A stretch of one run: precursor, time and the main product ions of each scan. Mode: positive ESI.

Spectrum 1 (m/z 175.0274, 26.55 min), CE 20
118.0865 100

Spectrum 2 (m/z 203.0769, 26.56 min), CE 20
101.0093 90
119.0181 100
137.0296 61

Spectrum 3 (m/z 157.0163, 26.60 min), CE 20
98.9763 100

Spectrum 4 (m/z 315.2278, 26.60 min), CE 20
315.2306 100

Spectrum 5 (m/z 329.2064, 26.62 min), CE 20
329.2143 100

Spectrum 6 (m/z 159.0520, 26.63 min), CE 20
98.9759 100

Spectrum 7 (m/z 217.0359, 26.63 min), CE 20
98.9755 100
116.9857 38

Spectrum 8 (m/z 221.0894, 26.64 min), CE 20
98.9752 100

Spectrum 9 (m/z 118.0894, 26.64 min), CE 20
118.0857 100

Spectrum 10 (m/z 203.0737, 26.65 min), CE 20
101.0097 68
119.0198 100
137.0302 56

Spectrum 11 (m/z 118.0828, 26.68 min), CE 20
118.0876 100

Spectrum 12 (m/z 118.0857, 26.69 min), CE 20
118.0868 100

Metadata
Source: Homo sapiens
MS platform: Bruker Impact II QqTOF
Sample: material: serum; method: HILIC; SeQuant ZIC-pHILIC Column; Bruker Impact II QqTOF; clinical group: compensated NAFLD-related cirrhosis; chromatography: HILIC; SeQuant ZIC-pHILIC Column
Dataset: Cirrhosis-related metabolomics study
